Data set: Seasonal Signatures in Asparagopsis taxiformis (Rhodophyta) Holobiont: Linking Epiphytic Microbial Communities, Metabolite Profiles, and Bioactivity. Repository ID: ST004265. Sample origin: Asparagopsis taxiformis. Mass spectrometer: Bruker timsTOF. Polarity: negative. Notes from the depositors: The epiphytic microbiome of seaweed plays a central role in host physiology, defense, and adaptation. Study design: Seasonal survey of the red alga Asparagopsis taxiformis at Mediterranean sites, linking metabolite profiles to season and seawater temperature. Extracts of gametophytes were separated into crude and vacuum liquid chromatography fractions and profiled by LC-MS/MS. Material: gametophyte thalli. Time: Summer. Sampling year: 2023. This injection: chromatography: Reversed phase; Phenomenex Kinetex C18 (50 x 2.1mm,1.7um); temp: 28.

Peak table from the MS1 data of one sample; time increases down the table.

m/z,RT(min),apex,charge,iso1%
316.7395,10.17,1.5e3,-,-
277.1826,10.17,1.2e3,-,-
712.5193,10.20,3.8e3,-,-
734.3092,10.20,3.5e3,-,-
588.4479,10.20,3.5e3,-,-
574.4323,10.20,3.4e3,-,-
571.4602,10.20,3.0e3,-,-
345.2814,10.20,2.6e3,-,-
734.3855,10.20,2.1e3,-,-
453.3946,10.20,2.0e3,-,-
656.3394,10.20,1.9e3,-,-
707.4876,10.20,1.9e3,-,-
381.3375,10.20,1.6e3,-,-
262.8210,10.20,1.3e3,-,-
643.4614,10.23,2.7e3,1,50
582.5091,10.23,2.7e3,-,-
680.3760,10.23,2.4e3,-,-
724.3576,10.23,1.8e3,-,-
442.2654,10.23,1.7e3,-,-
226.8321,10.23,1.6e3,-,-
688.3812,10.26,3.1e3,1,47
568.4949,10.26,3.0e3,-,-
859.5603,10.26,2.8e3,-,-
442.8373,10.26,2.8e3,-,-
378.2962,10.26,1.4e3,-,-
644.4933,10.29,4.0e3,1,45
867.5466,10.29,2.6e3,-,-
853.5317,10.29,1.4e3,-,-
818.3074,10.32,3.0e3,1,43
725.4552,10.32,1.4e3,-,-
889.4579,10.32,1.4e3,-,-
409.3684,10.36,2.4e3,-,-
476.3390,10.36,2.2e3,-,-
144.9649,10.36,2.0e3,-,-
733.5031,10.36,1.3e3,-,-
405.0372,10.39,3.6e3,-,-
678.2778,10.39,2.4e3,-,-
629.4836,10.39,2.4e3,-,-
677.2792,10.39,2.2e3,-,-
537.3952,10.39,1.7e3,-,-
294.1797,10.39,1.2e3,-,-
395.3890,10.42,4.5e3,1,32
658.5052,10.42,4.0e3,-,-
517.2859,10.42,2.2e3,-,-
489.3798,10.42,1.4e3,-,-
352.2057,10.42,1.1e3,-,-
182.9888,10.45,4.1e3,-,-
627.5753,10.45,3.7e3,-,-
365.2651,10.45,3.3e3,-,-
888.6961,10.45,2.0e3,-,-
681.4711,10.45,1.5e3,-,-
171.1028,10.45,1.2e3,-,-
779.4956,10.48,3.5e3,-,-
513.9058,10.48,3.2e3,2,62
529.4300,10.48,2.9e3,-,-
699.4219,10.51,3.2e3,-,-
297.0472,10.51,3.1e3,-,-
759.5231,10.51,2.8e3,1,50
564.4632,10.51,2.4e3,-,-
662.3281,10.54,2.7e3,-,-
745.5060,10.54,1.8e3,-,-
777.5507,10.58,3.5e3,1,66
750.3047,10.58,2.3e3,-,-
865.4641,10.58,2.3e3,-,-
867.4633,10.58,2.2e3,-,-
487.3643,10.58,1.9e3,-,-
570.5100,10.58,1.8e3,-,-
669.4088,10.58,1.8e3,-,-
264.8194,10.58,1.5e3,-,-
791.4957,10.61,3.4e3,-,-
579.4214,10.61,2.9e3,-,-
851.5506,10.61,2.8e3,-,-
311.1176,10.61,2.4e3,-,-
665.4892,10.61,2.2e3,-,-
677.5048,10.61,2.1e3,-,-
239.0605,10.61,2.1e3,-,-
749.5377,10.61,2.0e3,-,-
739.4955,10.61,1.7e3,-,-
792.5383,10.61,1.2e3,-,-
220.1468,10.64,1.6e3,-,-
738.4994,10.64,1.6e3,-,-
734.3090,10.67,4.2e3,-,-
458.8511,10.67,3.7e3,-,-
365.2848,10.67,2.7e3,-,-
724.4561,10.67,2.6e3,-,-
729.4331,10.67,2.2e3,-,-
353.3426,10.67,1.8e3,-,-
602.4629,10.67,1.7e3,-,-
614.3576,10.67,1.7e3,-,-
695.4735,10.67,1.7e3,-,-
174.0775,10.67,1.5e3,-,-
831.5037,10.70,3.5e3,-,-
562.4840,10.70,3.3e3,-,-
598.4585,10.70,2.1e3,-,-
707.4884,10.70,2.1e3,-,-
751.5368,10.70,1.8e3,-,-
129.0557,10.70,1.7e3,-,-
760.6200,10.70,1.6e3,-,-
403.3247,10.73,3.3e3,-,-
679.2761,10.73,3.0e3,-,-
505.3894,10.73,2.6e3,-,-
141.0171,10.73,2.5e3,-,-
597.4528,10.73,2.3e3,-,-
540.3279,10.73,1.6e3,-,-
397.3325,10.76,4.2e3,-,-
785.5414,10.76,4.2e3,-,-
771.5249,10.76,3.3e3,-,-
717.6110,10.76,3.0e3,-,-
419.1516,10.76,2.8e3,-,-
585.3606,10.76,2.2e3,-,-
502.4196,10.76,1.7e3,-,-
553.3118,10.76,1.4e3,-,-
905.4617,10.80,4.5e3,-,-
864.5210,10.80,4.4e3,-,-
804.5007,10.80,4.3e3,-,-
515.2813,10.80,2.9e3,-,-
613.3281,10.80,2.7e3,-,-
578.4194,10.80,2.6e3,-,-
645.5136,10.80,2.3e3,-,-
773.6333,10.80,2.2e3,-,-
588.4480,10.80,2.1e3,-,-
511.4730,10.80,1.7e3,-,-
562.4405,10.80,1.7e3,-,-
778.5375,10.80,1.7e3,-,-
727.4147,10.80,1.6e3,-,-
732.3307,10.80,1.5e3,-,-
421.2811,10.80,1.3e3,-,-
907.4608,10.83,4.3e3,-,-
552.4632,10.83,3.6e3,-,-
172.9581,10.83,3.2e3,-,-
717.4373,10.83,2.5e3,-,-
746.3463,10.83,2.4e3,-,-
719.8104,10.83,2.3e3,-,-
121.0295,10.83,2.2e3,-,-
618.2819,10.83,1.8e3,-,-
557.4433,10.83,1.8e3,-,-
765.5557,10.83,1.8e3,-,-
228.8331,10.83,1.8e3,-,-
766.4851,10.83,1.7e3,-,-
469.2874,10.83,1.5e3,-,-
840.4775,10.86,4.5e3,1,68
569.3291,10.86,3.7e3,1,43
598.5051,10.86,3.3e3,-,-
320.9980,10.86,3.2e3,-,-
718.6963,10.86,3.0e3,3,87
299.0449,10.86,2.9e3,-,-
719.1671,10.86,2.6e3,2,120
103.0038,10.86,2.5e3,-,-
455.2706,10.86,1.6e3,-,-
850.5058,10.89,4.3e3,1,58
1173.7613,10.89,3.8e3,1,92
525.3104,10.89,3.5e3,-,-
718.6079,10.89,3.3e3,2,92
718.5744,10.89,3.2e3,3,89
705.4744,10.89,3.1e3,1,49
719.6498,10.89,3.1e3,3,77
718.9323,10.89,3.0e3,-,-
718.7224,10.89,3.0e3,-,-
612.5213,10.89,3.0e3,-,-
527.4471,10.89,3.0e3,-,-
935.4126,10.89,2.9e3,1,59
719.7200,10.89,2.8e3,3,73
718.7966,10.89,2.7e3,-,-
719.7865,10.89,2.6e3,-,-
718.9713,10.89,2.6e3,-,-
719.9121,10.89,2.4e3,2,73
720.0163,10.89,2.4e3,-,-
669.4109,10.89,2.4e3,-,-
720.4917,10.89,2.3e3,-,-
865.5250,10.89,2.2e3,-,-
647.3068,10.89,2.1e3,-,-
657.3362,10.89,2.0e3,-,-
925.3839,10.89,1.9e3,-,-
625.3990,10.89,1.7e3,-,-
717.5728,10.89,1.7e3,-,-
561.4384,10.92,4.0e3,-,-
863.5893,10.92,3.6e3,1,66
174.8411,10.92,3.5e3,-,-
731.4440,10.92,3.4e3,1,47
949.4293,10.92,3.4e3,-,-
702.5436,10.92,3.3e3,-,-
357.3194,10.92,3.1e3,-,-
485.2715,10.92,3.0e3,-,-
845.6357,10.92,2.9e3,1,69
537.3964,10.92,2.9e3,-,-
383.1749,10.92,2.9e3,-,-
723.4993,10.92,2.8e3,-,-
443.1416,10.92,2.8e3,-,-
718.5300,10.92,2.7e3,2,95
755.5274,10.92,2.4e3,-,-
669.6051,10.92,2.2e3,-,-
569.2819,10.92,2.2e3,-,-
531.3729,10.92,2.1e3,-,-
715.4179,10.92,2.1e3,-,-
199.1705,10.92,1.7e3,-,-
537.3501,10.92,1.4e3,-,-
221.0674,10.95,4.1e3,-,-
288.7788,10.95,3.8e3,-,-
479.3051,10.95,3.8e3,1,43
501.4164,10.95,3.7e3,-,-
539.3264,10.95,3.6e3,-,-
916.7276,10.95,3.1e3,1,69
365.2188,10.95,2.5e3,-,-
763.5769,10.95,2.3e3,-,-
673.5632,10.95,2.2e3,-,-
710.2644,10.95,2.2e3,-,-
749.5418,10.95,1.9e3,-,-
425.1854,10.95,1.9e3,-,-
755.4262,10.95,1.9e3,-,-
845.4716,10.95,1.8e3,-,-
731.6277,10.95,1.8e3,-,-
779.5710,10.95,1.6e3,-,-
446.2418,10.98,1.6e3,-,-
241.0747,11.02,4.3e3,-,-
363.1851,11.02,2.6e3,-,-
237.0987,11.02,2.4e3,-,-
253.0934,11.02,2.2e3,-,-
691.5189,11.02,1.8e3,-,-
755.5664,11.05,3.0e3,-,-
100.9262,11.05,2.8e3,-,-
570.5099,11.05,2.3e3,-,-
584.5253,11.05,2.3e3,-,-
644.5477,11.05,2.3e3,-,-
418.3432,11.05,2.2e3,-,-
223.0286,11.05,1.9e3,-,-
626.4924,11.05,1.6e3,-,-
170.8451,11.08,3.5e3,-,-
187.8771,11.08,2.9e3,-,-
279.8132,11.08,2.2e3,-,-
596.4906,11.08,1.5e3,-,-
129.0557,11.08,1.3e3,-,-
554.4431,11.10,3.2e3,-,-
634.5174,11.10,3.0e3,1,43
590.5156,11.10,2.7e3,-,-
611.4678,11.10,2.6e3,-,-
196.8429,11.10,2.5e3,-,-
667.6063,11.10,2.4e3,-,-
101.9336,11.10,2.3e3,-,-
658.5629,11.10,1.6e3,-,-
421.1495,11.10,1.6e3,-,-
290.7758,11.10,1.5e3,-,-
781.5105,11.13,4.5e3,1,74
767.4948,11.13,3.2e3,-,-
609.4533,11.13,2.7e3,-,-
806.5615,11.13,2.4e3,-,-
735.5268,11.13,2.2e3,1,70
262.8216,11.13,1.2e3,-,-
691.5787,11.16,3.7e3,-,-
759.6173,11.16,3.0e3,1,64
919.4458,11.16,2.3e3,-,-
746.5417,11.16,2.2e3,-,-
747.5424,11.16,1.9e3,-,-
839.5482,11.16,1.5e3,-,-
706.3909,11.19,2.6e3,-,-
365.3425,11.19,2.1e3,-,-
597.4538,11.19,2.0e3,-,-
302.9881,11.19,1.9e3,-,-
282.2527,11.19,1.3e3,-,-
126.9220,11.19,1.3e3,-,-
827.5080,11.19,1.2e3,-,-
692.3756,11.22,4.4e3,1,52
807.5259,11.22,2.9e3,-,-
684.3709,11.22,2.8e3,-,-
115.9207,11.22,2.6e3,-,-
793.5109,11.22,2.6e3,-,-
320.9989,11.22,2.1e3,-,-
674.3946,11.22,2.1e3,-,-
127.0015,11.22,2.0e3,-,-
678.3597,11.24,2.7e3,-,-
799.5565,11.24,2.4e3,1,57
699.4757,11.24,1.7e3,-,-
789.5318,11.24,1.3e3,-,-
814.5758,11.24,1.3e3,-,-
827.5521,11.27,2.1e3,-,-
837.5398,11.29,2.2e3,-,-
556.3003,11.32,3.0e3,-,-
851.5515,11.32,2.9e3,-,-
479.8744,11.32,2.9e3,2,64
536.2937,11.32,1.7e3,-,-
216.8541,11.32,1.6e3,-,-
132.9002,11.32,1.5e3,-,-
681.3221,11.32,1.2e3,-,-
405.0369,11.34,3.2e3,-,-
391.0210,11.34,3.0e3,-,-
363.3266,11.34,2.8e3,-,-
332.2962,11.34,2.3e3,-,-
305.0027,11.34,1.7e3,-,-
694.3902,11.36,4.5e3,1,45
666.3023,11.36,1.8e3,-,-
566.4783,11.38,3.0e3,-,-
316.7389,11.40,1.2e3,-,-
445.3683,11.42,2.0e3,-,-
597.4733,11.42,1.1e3,-,-
491.3734,11.43,2.4e3,-,-
481.4255,11.43,2.2e3,-,-
505.3894,11.43,2.1e3,-,-
674.2886,11.43,1.5e3,-,-
311.1170,11.43,1.2e3,-,-
720.2970,11.47,3.1e3,-,-
220.1464,11.47,1.6e3,-,-
983.5934,11.50,4.3e3,1,71
937.5878,11.50,3.1e3,1,45
973.5647,11.52,3.2e3,1,63
584.5252,11.52,1.9e3,-,-
237.9159,11.59,3.9e3,-,-
376.8561,11.59,3.5e3,-,-
234.9209,11.59,2.0e3,-,-
789.5279,11.63,2.0e3,-,-
438.8179,11.63,1.2e3,-,-
440.8143,11.65,1.4e3,-,-
574.4972,11.65,1.4e3,-,-
154.9475,11.67,3.5e3,-,-
378.8518,11.67,3.1e3,-,-
201.8930,11.67,2.5e3,-,-
119.9243,11.67,1.7e3,-,-
174.9537,11.67,1.7e3,-,-
156.9433,11.67,1.6e3,-,-
358.8450,11.67,1.3e3,-,-
240.9081,11.69,4.3e3,-,-
180.9407,11.69,4.2e3,-,-
416.8142,11.69,3.4e3,-,-
176.9493,11.69,3.0e3,-,-
298.8790,11.69,2.7e3,-,-
436.8209,11.69,2.4e3,-,-
174.8874,11.69,2.0e3,-,-
300.8744,11.69,2.0e3,-,-
316.8895,11.69,1.8e3,-,-
384.8353,11.69,1.7e3,-,-
380.8474,11.69,1.7e3,-,-
160.9347,11.69,1.3e3,-,-
374.8599,11.69,1.3e3,-,-
322.8779,11.69,1.1e3,-,-
132.9003,11.71,2.5e3,-,-
239.9117,11.71,2.5e3,-,-
418.8103,11.71,2.1e3,-,-
216.8538,11.71,1.9e3,-,-
511.1816,11.71,1.4e3,-,-
158.9389,11.73,3.4e3,-,-
100.9679,11.73,2.9e3,-,-
356.8482,11.73,2.3e3,-,-
382.8406,11.73,2.1e3,-,-
753.5515,11.73,1.4e3,-,-
137.8920,11.77,1.8e3,-,-
567.4633,11.77,1.7e3,-,-
354.8540,11.81,3.4e3,-,-
274.8800,11.82,3.1e3,-,-
188.9055,11.84,2.1e3,-,-
134.9732,11.84,2.0e3,-,-
180.9264,11.88,2.0e3,-,-
248.8958,11.89,1.6e3,-,-
246.8983,11.91,4.2e3,-,-
392.8555,11.91,3.3e3,-,-
116.9724,11.91,1.9e3,-,-
286.8910,11.93,3.4e3,-,-
118.9518,11.99,2.7e3,-,-
498.8205,11.99,1.6e3,-,-
458.8276,12.02,2.4e3,-,-
237.8713,12.04,1.5e3,-,-
215.8377,12.04,1.5e3,-,-
160.8925,12.06,1.5e3,-,-
176.8955,12.08,4.1e3,-,-
238.8704,12.08,1.8e3,-,-
240.8712,12.10,2.6e3,-,-
930.6885,12.10,1.8e3,-,-
138.9105,12.12,3.1e3,-,-
162.8935,12.12,1.9e3,-,-
368.8846,12.12,1.8e3,-,-
428.8589,12.14,1.7e3,-,-
580.8130,12.16,2.0e3,-,-
482.8713,12.16,1.9e3,-,-
652.7890,12.16,1.4e3,-,-
562.7685,12.16,1.2e3,-,-
284.8676,12.18,3.1e3,-,-
540.8202,12.18,2.1e3,-,-
162.9601,12.20,4.1e3,-,-
375.8549,12.20,3.2e3,-,-
579.8118,12.20,2.7e3,-,-
665.7795,12.20,2.6e3,-,-
246.9427,12.20,2.4e3,-,-
628.7709,12.20,2.0e3,-,-
685.7764,12.20,1.9e3,-,-
428.8373,12.20,1.8e3,-,-
534.8188,12.20,1.3e3,-,-
738.7570,12.20,1.3e3,-,-
416.8419,12.21,4.3e3,-,-
718.7607,12.21,3.7e3,-,-
350.8395,12.21,3.4e3,-,-
456.8040,12.21,2.9e3,-,-
390.8319,12.21,2.6e3,-,-
375.8695,12.21,2.5e3,-,-
270.9427,12.21,2.4e3,-,-
640.7813,12.21,2.3e3,-,-
355.8737,12.21,1.9e3,-,-
587.7991,12.21,1.6e3,-,-
496.7961,12.21,1.6e3,-,-
456.8348,12.23,3.7e3,-,-
632.7941,12.23,2.7e3,-,-
192.9116,12.23,2.1e3,-,-
166.9573,12.23,1.9e3,-,-
474.8482,12.23,1.8e3,-,-
